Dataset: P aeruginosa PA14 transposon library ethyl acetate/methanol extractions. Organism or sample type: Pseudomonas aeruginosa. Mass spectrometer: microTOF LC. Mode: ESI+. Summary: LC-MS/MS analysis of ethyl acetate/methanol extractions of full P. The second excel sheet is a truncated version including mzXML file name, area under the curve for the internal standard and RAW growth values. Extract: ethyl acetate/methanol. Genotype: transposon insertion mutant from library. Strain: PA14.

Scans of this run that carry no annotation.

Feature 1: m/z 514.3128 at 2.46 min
mz,intensity
70.0643,7
132.0792,2
141.0610,2
159.0777,14
167.1230,2
169.1235,2
183.1525,3
187.0721,20
188.0672,2
203.0952,2
211.1487,4
213.1261,3
215.1314,3
229.1560,100
230.1594,13
231.1526,2
241.1071,4
242.1140,2
244.1741,4
245.1284,3
249.0961,2
252.1130,2
256.1264,2
283.1631,2
284.1212,2
286.1407,8
305.1541,2
325.2030,2
328.2157,3

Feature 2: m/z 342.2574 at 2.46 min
mz,intensity
70.0671,5
86.0997,17
116.0708,4
120.0807,4
126.0336,6
130.0798,5
140.1465,4
152.0074,4
152.1154,6
156.1053,4
167.0823,5
175.1189,4
179.0885,5
181.0900,5
183.1495,4
185.1611,4
189.0320,5
194.0157,3
194.1311,4
196.0719,4
197.0728,3
211.0888,4
212.0945,3
226.0934,4
229.1573,100
230.1615,13
236.1705,4
269.1510,5
270.1872,5
271.0995,3
275.0809,4
291.1992,3
294.1761,4

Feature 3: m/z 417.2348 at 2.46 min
mz,intensity
48.9621,3
70.0665,13
71.0709,3
86.0997,4
120.0840,11
126.0622,4
127.0893,50
128.0908,4
145.0479,7
147.1183,4
155.0826,100
156.0871,6
159.0898,3
201.1133,4
201.9795,3
202.1172,4
212.0388,4
214.0949,4
216.1235,3
217.1328,10
227.1008,3
229.1363,4
230.1586,5
244.1666,11
245.1327,4
246.1273,5
263.1435,6
270.1558,4
274.1544,12
284.1462,3
299.1161,3
303.1433,4
327.1714,4
353.7577,6
391.1961,4
412.8898,4

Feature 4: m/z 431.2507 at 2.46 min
mz,intensity
86.1056,8
99.0433,8
115.0909,9
116.0708,36
120.0840,33
139.1297,9
141.1070,47
147.1100,23
158.0945,9
169.1004,100
170.0947,12
172.1086,9
180.1221,9
181.0643,9
199.1158,11
215.1456,12
216.1295,14
217.1370,59
218.1384,21
225.0978,8
242.1239,8
244.1631,41
245.1303,58
246.1273,21
247.1072,8
263.1405,79
264.1387,11
269.1405,9
270.1411,10
288.1833,8
313.8329,11
316.1666,33
373.2604,10
391.2315,14
392.2506,10
410.3681,14

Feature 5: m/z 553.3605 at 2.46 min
mz,intensity
110.0733,5
147.0738,6
151.0659,4
167.0847,8
181.1329,4
183.1505,14
184.1116,16
185.1178,5
195.0751,9
200.1448,5
211.1490,12
212.1040,53
227.1019,6
229.1569,100
230.1558,13
239.1415,6
244.1346,17
245.1243,8
267.1384,6
284.1613,5
292.1373,5
307.1811,10
308.1583,6
309.1491,22
310.1574,6
325.1881,19
326.1756,20
343.1959,13
344.2043,5
346.1505,4
405.2165,5
420.1744,5
423.2260,7
440.2524,18
441.2537,9
537.3253,4

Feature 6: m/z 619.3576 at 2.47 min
mz,intensity
94.0647,7
104.0570,8
120.0836,21
126.0622,7
129.1003,10
136.0793,7
147.1149,11
168.1220,7
173.1088,8
183.1528,15
198.1121,7
201.1060,10
210.1404,7
211.1374,19
213.1324,8
217.1386,19
218.1428,8
226.1509,16
229.1078,31
230.1153,9
233.1243,9
244.1704,100
245.1642,26
277.1356,7
286.1311,7
299.2043,7
308.2126,9
315.1667,8
361.1872,8
376.1722,30
386.2397,7
391.2195,12
428.2216,9
473.2281,10
488.2907,29
517.2165,8

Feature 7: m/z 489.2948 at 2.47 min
mz,intensity
86.0972,15
98.0613,14
116.0717,38
120.0796,10
136.0761,32
137.0806,8
164.0752,6
172.0994,5
183.1512,53
184.1579,6
199.1451,6
201.1205,8
211.1477,53
212.1496,27
217.1351,12
227.1777,5
233.1294,100
234.1392,7
244.1514,6
245.1288,51
261.1258,63
262.1323,12
263.1386,22
264.1396,8
266.1582,9
279.1373,37
280.1381,15
300.1201,5
315.6874,6
343.1922,8
374.2107,19
375.1963,7
376.1784,13
377.1901,8
420.2137,6
478.2608,5

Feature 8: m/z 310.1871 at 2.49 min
mz,intensity
70.0677,30
71.0656,3
84.0811,15
98.0626,4
103.0539,6
104.0552,17
106.0517,4
110.0600,4
114.0813,3
120.0832,30
121.0807,4
124.0807,6
125.0767,4
129.1031,11
130.0891,22
142.0593,4
147.1168,53
148.1165,6
149.1138,3
153.1096,6
169.0490,3
181.0953,4
211.2322,3
216.1236,3
217.1339,52
218.1424,11
226.1557,23
244.1676,100
245.1614,17
246.1862,4
255.1076,3
256.1311,3
263.1514,3
300.1703,16
301.1693,5
305.1655,3

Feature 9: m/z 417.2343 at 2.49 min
mz,intensity
70.0661,4
113.0759,3
116.0690,9
120.0820,11
127.0900,71
128.0911,3
129.1076,3
130.0522,3
153.1096,4
155.0834,100
156.0900,10
159.1068,3
168.0725,4
195.1093,3
202.1064,3
205.0986,3
216.1236,3
217.1382,14
224.0949,3
226.1606,3
229.1533,10
233.1050,5
243.2461,4
244.1637,6
245.1398,9
247.1330,4
263.1541,4
274.1622,8
275.1520,3
278.1554,3
295.1391,4
302.1598,8
306.9161,4
352.2011,3
362.1388,3
379.4184,4

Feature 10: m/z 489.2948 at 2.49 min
mz,intensity
70.0660,10
86.1033,7
98.0596,3
114.0583,4
116.0722,22
126.0536,2
136.0784,39
137.0839,5
166.0870,2
183.1519,52
184.1564,6
185.0919,3
201.1223,3
211.1472,78
212.1484,6
217.1306,5
229.1475,3
230.1174,5
233.1312,100
234.1317,11
235.1336,4
239.2071,2
244.1261,2
245.1279,19
261.1254,74
262.1250,12
263.1406,17
279.1374,40
280.1367,5
284.1939,3
305.1572,4
366.6528,3
374.2118,9
376.1899,13
377.1917,3
392.2092,4

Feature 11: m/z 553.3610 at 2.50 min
mz,intensity
70.0667,4
86.0986,3
125.0747,2
167.0862,7
183.1528,21
184.1113,11
195.0771,16
196.0688,3
211.1458,14
212.1055,44
213.1144,4
229.1573,100
230.1621,10
231.1653,2
239.1406,6
244.1346,3
245.1208,2
264.1368,5
267.1372,15
280.1655,3
292.1317,2
308.1640,7
309.1483,14
310.1604,2
325.1888,30
326.1775,14
343.1992,14
344.2123,2
377.2271,2
422.2448,3
423.2280,3
440.2548,17
441.2514,3
536.3106,3

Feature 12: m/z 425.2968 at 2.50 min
mz,intensity
70.0663,5
72.0792,4
86.1003,7
98.0626,6
102.0406,4
116.0724,19
126.0588,5
129.1076,4
140.0711,5
152.1018,4
167.1483,4
169.1331,58
170.1383,14
183.1523,55
184.1578,12
185.1635,8
186.1687,4
197.1297,46
198.1302,4
201.0838,4
203.1109,7
211.1459,100
212.1528,12
215.1443,39
225.1840,4
229.1543,7
239.1808,4
241.1578,6
260.7787,4
279.1449,4
293.0077,4
293.8375,5
294.2200,4
310.2147,7
331.0801,4
332.1363,4

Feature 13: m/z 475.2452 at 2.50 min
mz,intensity
70.0665,6
98.0247,5
110.0733,4
115.0500,5
116.0709,4
120.0878,7
124.1020,4
132.1062,4
138.0942,4
154.0496,4
159.0679,9
160.0561,4
169.1582,4
171.0763,57
179.0972,5
183.1447,5
184.0787,3
190.1379,4
195.1182,5
215.1387,3
219.0819,16
220.0826,3
229.0575,3
229.1554,100
230.1650,20
231.1725,3
247.0854,4
263.1411,4
270.0198,6
280.1788,4
286.1607,6
310.1853,3
333.1826,4
372.1409,4
378.1902,3
429.1853,4

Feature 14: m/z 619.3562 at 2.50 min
mz,intensity
86.0880,11
102.0535,12
104.0528,11
120.0852,19
129.1003,11
130.0871,20
132.1013,14
147.1127,20
171.1188,17
173.1676,12
181.1068,12
184.0772,21
201.1079,27
211.1493,11
226.1559,34
229.1025,68
230.1095,36
240.1347,13
243.1443,13
244.1663,100
248.0712,12
272.1817,11
277.1252,11
302.1515,17
307.0912,15
314.1370,14
355.1379,11
358.1644,22
371.7721,12
376.1772,34
377.1745,11
385.1384,11
391.2394,30
395.2231,12
514.2928,12
518.3336,13

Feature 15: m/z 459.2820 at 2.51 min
mz,intensity
72.0847,5
104.0528,4
120.0808,5
126.0552,5
144.0747,3
145.0787,4
155.0877,5
157.1024,7
169.1337,34
170.1447,4
188.0869,4
195.1133,4
197.1305,35
201.1235,4
205.1126,6
229.1582,29
230.1561,8
235.1235,4
239.0965,6
240.0952,3
244.1193,6
245.1308,9
247.1226,4
263.1414,100
264.1479,28
266.1551,4
301.1813,3
311.1852,4
318.7983,4
329.1345,3
348.1896,4
360.1932,59
361.1984,18
362.2051,4
374.2711,5
457.2129,3

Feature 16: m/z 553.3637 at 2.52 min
mz,intensity
70.0670,3
86.0978,3
167.0832,12
183.1496,14
184.1114,10
195.0773,10
196.0690,3
211.1458,19
212.1060,49
213.1043,4
229.1567,100
230.1579,17
239.1423,8
264.1367,4
267.1357,10
284.1656,2
292.1327,3
307.1762,4
308.1625,6
309.1484,18
310.1538,5
325.1892,26
326.1785,10
343.1971,15
344.1942,3
377.2189,3
394.2466,3
423.2255,5
440.2498,24
441.2523,6

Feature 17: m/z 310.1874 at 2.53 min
mz,intensity
70.0654,23
84.0832,5
98.0563,11
104.0564,8
110.0800,5
120.0856,13
121.0887,13
130.0871,18
131.0850,5
147.1203,24
149.0360,7
151.0346,6
169.0573,5
170.0283,5
183.1545,6
201.0657,5
203.1135,5
209.1438,5
211.0840,22
214.0764,9
217.1351,25
220.0770,5
223.1418,6
226.1578,7
227.1571,5
235.1042,5
238.0945,8
244.1672,100
245.1625,15
246.1617,7
248.1774,8
250.1032,5
263.1721,5
272.1711,5
300.1716,28
301.0928,5

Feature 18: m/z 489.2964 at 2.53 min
mz,intensity
70.0658,14
71.0709,3
86.0973,4
98.0626,4
104.0527,3
116.0729,24
136.0783,50
137.0791,7
167.1483,3
181.1027,3
183.1493,46
184.1574,8
195.1149,3
201.1214,5
211.1451,87
212.1512,14
215.1375,4
217.1344,6
229.1534,11
233.1302,100
234.1338,15
244.1242,4
245.1309,6
246.1341,3
261.1258,66
262.1208,11
263.1404,39
264.1427,12
278.1234,3
279.1344,32
280.1461,4
344.1765,4
374.2076,11
375.2088,6
376.1879,28
377.1868,4

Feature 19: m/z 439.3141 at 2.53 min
mz,intensity
70.0662,11
71.0709,2
72.0847,2
86.0983,9
98.0597,4
116.0745,5
126.0583,4
155.1512,2
166.1199,2
167.1235,4
169.1319,2
183.1510,49
184.1520,5
195.1218,4
211.1459,62
212.1474,8
229.1572,100
230.1590,12
324.2316,2
326.2081,68
327.2169,9
342.1305,3
360.8542,2
377.1992,3

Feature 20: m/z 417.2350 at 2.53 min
mz,intensity
70.0667,8
116.0729,32
120.0853,9
127.0891,74
128.1101,6
138.0568,7
154.1604,6
155.0831,100
159.0899,9
168.0643,6
171.0188,6
171.1105,7
181.0975,7
187.1121,9
189.1217,7
190.0148,6
212.1132,6
213.1541,9
217.1365,31
229.1515,7
233.1016,10
234.0694,7
234.1377,6
243.1169,6
244.1644,12
245.1454,13
252.1268,7
263.1389,25
274.1588,6
275.1762,7
286.1205,8
291.1123,12
306.1778,9
319.1511,6
370.1884,7
410.6912,10

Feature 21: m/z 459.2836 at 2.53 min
mz,intensity
70.0665,11
72.0792,2
98.0604,7
126.0552,3
160.9443,2
166.0954,3
167.1205,2
169.1364,22
170.1447,3
183.1459,2
192.9784,3
195.1176,4
197.1291,16
201.1254,2
211.0840,4
213.1227,2
218.1335,2
226.1223,2
229.1459,8
234.1057,2
243.1268,2
263.1410,100
264.1438,13
265.1446,3
273.0973,2
294.1734,4
328.1870,2
353.1228,2
360.1939,53
361.1959,9
362.1948,2

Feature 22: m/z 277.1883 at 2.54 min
mz,intensity
69.0677,10
70.0681,33
81.0339,9
86.0987,19
98.0621,23
100.0736,12
123.0110,11
123.0887,13
125.0749,43
129.9781,11
150.0548,20
155.1512,14
165.1437,10
167.0818,82
168.0839,17
175.1190,12
177.0643,12
181.1330,10
183.1502,33
184.1167,54
194.1121,11
195.0792,40
196.0701,17
197.0639,12
205.0256,11
211.1454,23
212.1022,100
220.1481,9
229.1575,29
234.1512,13
239.1394,28
240.1445,18
251.0213,9
259.1652,9
261.1184,9
267.1263,16

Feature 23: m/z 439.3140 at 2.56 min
mz,intensity
70.0669,6
86.0967,7
98.0606,7
116.0753,2
126.0591,3
167.1260,2
183.1521,47
184.1524,4
195.1153,4
211.1459,31
212.1486,5
229.1569,100
230.1598,12
326.2096,72
327.2125,9

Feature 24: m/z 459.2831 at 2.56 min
mz,intensity
70.0671,6
72.0831,2
98.0590,5
120.0812,3
126.0597,3
141.1372,3
167.1184,4
168.1226,3
169.1340,26
170.1370,3
195.1162,4
197.1316,11
198.1332,3
213.1281,5
217.1313,2
229.1546,3
235.1122,4
245.1330,3
246.1382,3
263.1402,100
264.1422,18
265.1522,2
348.1929,4
360.1934,93
361.1970,9
364.2234,3

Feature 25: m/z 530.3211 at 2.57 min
mz,intensity
120.0824,16
127.0881,7
155.0833,13
165.0869,4
183.0947,5
184.0619,5
185.0837,5
200.1094,4
201.1296,4
217.1283,14
225.0699,6
226.1517,4
229.1556,100
230.1485,6
246.1282,4
283.1382,4
284.1368,7
285.1349,6
286.1771,10
294.1772,5
302.1523,6
304.1317,4
313.9244,5
330.2118,5
337.2212,6
349.6827,6
350.6608,5
358.2745,6
370.6802,5
376.2231,6
383.2327,18
413.2281,6
420.1498,5
467.2038,4
499.1862,5
523.7036,5

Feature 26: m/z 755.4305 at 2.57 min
mz,intensity
86.0978,5
140.0791,4
167.0827,15
184.1151,11
195.0770,4
203.0652,4
211.1463,4
212.1051,73
213.1133,10
226.1176,4
229.1573,100
230.1585,24
264.1457,4
280.1629,5
309.1465,8
310.1526,4
316.1539,8
326.1813,9
343.2000,6
354.1635,5
355.1629,6
385.2097,5
397.1516,5
413.2063,15
422.2402,5
423.2249,10
439.3041,5
440.2514,65
441.2579,12
442.2613,4
482.2273,6
492.2043,4
499.2430,5
527.2440,12
553.3466,6
747.5748,5

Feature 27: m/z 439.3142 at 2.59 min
mz,intensity
70.0665,9
86.0984,10
98.0616,12
116.0734,5
126.0563,5
167.1247,3
183.1515,39
184.1548,7
195.1165,5
211.1470,38
212.1496,4
229.1579,100
230.1604,12
326.2117,71
327.2146,14

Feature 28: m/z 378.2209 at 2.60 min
mz,intensity
70.0675,11
86.0998,47
115.0538,18
120.0834,19
130.0585,9
139.0927,19
141.1146,10
152.0788,15
153.0708,15
157.0634,23
158.0711,11
167.0848,46
169.1408,9
175.0730,18
183.1523,11
184.1145,18
193.1080,11
195.0792,29
203.0679,27
208.1100,10
212.1091,42
220.1510,10
229.1558,100
230.1528,16
239.1390,12
244.1612,9
245.1295,10
248.1424,10
263.1420,19
265.1621,9
269.1208,9
276.1297,9
282.1287,9
297.1255,9
309.1453,42
310.1416,10

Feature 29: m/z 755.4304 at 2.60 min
mz,intensity
70.0669,2
86.0980,4
167.0837,5
184.1088,17
195.0779,3
203.0668,5
211.1490,2
212.1059,75
213.1066,10
226.1217,3
229.1561,100
230.1610,9
231.1652,2
264.1342,3
288.1568,3
298.1521,3
300.1213,2
309.1505,8
316.1512,11
325.1855,6
326.1714,4
343.1977,10
354.1674,6
355.1599,5
385.2049,3
397.1362,5
413.2032,7
423.2215,5
440.2505,66
441.2523,19
442.2570,3
482.2256,3
510.2274,3
527.2534,6
553.3301,2
554.3270,2

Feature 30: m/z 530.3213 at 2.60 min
mz,intensity
84.1011,4
113.0696,5
120.0870,10
127.0896,15
155.0846,27
155.1518,4
171.0778,5
201.0665,5
211.1497,4
212.0769,4
214.0969,5
217.1389,14
229.1571,100
230.1650,9
233.0962,5
241.1738,4
244.1525,5
245.1285,18
256.1174,4
268.1597,4
284.1183,15
286.1803,6
301.1350,5
302.1548,5
303.1914,4
314.6817,4
329.7258,5
356.1369,4
360.1899,6
376.2151,7
378.7248,4
383.2347,10
393.2119,5
414.6808,5
484.2755,5
512.2591,4

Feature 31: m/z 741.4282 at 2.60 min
mz,intensity
99.0564,10
104.0531,9
155.0842,22
183.1517,34
188.1438,13
200.1096,10
211.1497,19
213.0991,12
217.1366,31
230.1171,99
231.1190,17
240.1755,15
245.1340,28
252.1431,21
268.1680,27
274.1632,10
284.1349,16
285.1978,12
302.1511,25
313.2136,9
337.2285,31
348.8611,9
365.2195,100
366.2198,10
371.2184,9
399.2142,23
415.2280,10
440.2419,13
466.2693,10
484.2928,51
485.3083,9
497.2694,11
512.2923,75
513.2886,27
594.3240,14
706.3350,11

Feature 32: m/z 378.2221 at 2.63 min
mz,intensity
70.0664,59
86.0982,41
87.0556,11
110.0221,11
115.0599,12
120.0809,17
125.0717,18
139.0806,15
157.0598,39
158.0639,24
167.0842,100
168.0730,11
175.0755,13
183.1460,15
184.1111,48
185.1042,12
195.0812,19
201.1292,17
203.0696,21
204.0631,18
211.1466,15
212.1036,73
213.1141,12
229.1541,77
230.1532,23
239.1412,16
264.1428,14
267.1370,17
270.1418,12
272.0872,13
288.1620,18
300.1227,16
308.1769,13
309.1408,17
310.1665,18
326.1777,12

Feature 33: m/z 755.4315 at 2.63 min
mz,intensity
86.0993,4
167.0833,14
183.1541,4
184.1094,11
195.0811,4
203.0674,5
212.1054,88
213.1090,9
229.1568,100
230.1599,17
263.1449,2
264.1365,3
267.1349,2
288.1521,3
298.1465,3
300.1168,2
309.1481,8
316.1547,13
325.1910,5
326.1723,7
327.1807,2
343.2003,8
344.2085,2
354.1609,4
377.2228,3
405.2153,2
413.2013,8
422.2426,3
423.2238,7
440.2518,85
441.2534,16
442.2529,3
482.2236,8
510.2208,3
527.2464,5
553.3286,3

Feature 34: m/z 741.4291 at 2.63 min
mz,intensity
120.0816,8
127.0807,8
155.0832,31
156.0895,8
183.1512,40
211.1452,7
212.1072,9
213.0892,12
224.1454,8
230.1138,100
231.1214,10
240.1678,8
245.1306,15
252.1417,25
253.1486,8
268.1640,14
269.1693,7
284.1425,20
285.1999,9
302.1516,10
313.1864,8
337.2223,44
338.2254,10
365.2227,31
366.2225,16
371.1976,9
399.2008,14
440.2463,13
484.2922,50
485.2954,12
497.2751,16
512.2832,51
513.2906,28
594.3257,17
595.3196,8
724.3859,9

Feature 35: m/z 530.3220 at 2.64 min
mz,intensity
70.0698,6
89.9204,4
120.0818,6
121.0769,4
127.0904,6
128.0886,5
155.0824,19
200.1451,4
204.1323,5
212.1412,4
217.1333,20
229.1561,100
230.1623,8
231.1048,4
233.0857,4
239.1087,5
245.1265,7
251.1427,4
258.1198,4
263.1355,4
268.1693,5
270.1562,5
274.1613,4
286.1742,18
302.1590,5
310.1519,4
328.6840,4
365.2114,4
383.2360,11
384.2289,9
393.2112,5
399.1841,4
441.7546,5
446.1193,5
484.3162,4
495.9008,4

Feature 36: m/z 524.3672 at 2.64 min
mz,intensity
70.0644,8
86.0939,14
116.0727,16
169.1361,89
170.1385,24
171.1606,8
183.1460,6
185.1680,47
197.1312,100
198.1370,12
201.1382,7
213.1616,31
214.1535,9
215.1410,13
216.1425,12
217.1216,8
221.0652,7
227.1331,7
229.1529,15
233.1301,9
247.1487,7
281.1315,11
298.1803,7
310.2169,40
311.2103,8
312.1970,20
313.2013,7
322.6796,8
326.2201,9
327.1258,9
342.2015,8
376.1357,7
408.1895,8
419.1696,8
433.2622,7
499.2990,7

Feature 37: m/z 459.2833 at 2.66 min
mz,intensity
70.0670,16
71.0709,4
98.0636,5
116.0777,2
120.0878,5
126.0551,5
156.0735,2
164.0806,3
166.0924,5
167.1154,2
169.1363,20
170.1364,2
173.1005,2
195.1151,3
197.1319,19
198.1384,4
201.1290,2
211.0933,2
217.1351,5
218.1429,4
229.1315,2
236.1315,2
248.1716,2
261.1493,2
263.1411,100
264.1414,16
318.2181,3
331.1496,3
360.1934,89
361.1979,17
362.2009,3
364.2104,8
390.1833,2
403.1695,3
435.2409,2

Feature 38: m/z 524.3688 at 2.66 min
mz,intensity
70.0697,15
116.0738,18
128.0668,10
130.0508,8
138.0493,11
148.0572,9
155.0877,8
169.1373,100
170.1423,23
171.1318,10
175.1274,8
183.1567,23
185.1681,47
197.1310,49
198.1364,10
211.1462,18
213.1603,52
215.1427,23
217.1409,9
229.1596,18
245.1378,13
261.1256,21
278.2191,10
310.2050,27
312.1949,12
326.2077,19
341.1291,8
345.6765,10
360.2006,10
361.2054,11
381.2931,10
393.2867,8
398.2064,8
414.7311,8
420.2661,9
463.2430,9

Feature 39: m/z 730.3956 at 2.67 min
mz,intensity
70.0644,3
115.0910,2
129.1071,6
147.1175,6
148.0572,3
167.0824,3
215.0820,4
217.1344,34
218.1436,5
226.1561,15
229.1596,3
244.1683,100
245.1604,11
246.1721,4
267.1263,3
314.1699,2
323.1489,2
340.1335,22
341.1518,2
344.1419,2
349.3123,3
376.2219,2
391.2323,6
392.2432,3
459.2055,12
460.1997,5
487.1967,9
488.2891,17
489.2870,5
561.2705,3

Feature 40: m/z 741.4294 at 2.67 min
mz,intensity
86.0939,14
122.0655,14
155.0864,65
183.1534,55
213.0903,17
217.1348,28
227.1105,26
230.1131,66
240.1722,20
241.0937,20
245.1308,36
252.1400,20
265.0884,12
268.1623,23
284.1401,22
285.1913,16
301.1552,13
302.1561,12
303.1519,15
326.2213,13
337.2255,69
338.2270,24
365.2182,83
371.2069,15
439.2874,14
440.2819,16
478.2192,13
484.2968,47
485.2880,16
512.2854,100
513.2909,20
551.5281,16
580.7961,14
625.3516,14
700.9387,14
724.3748,16
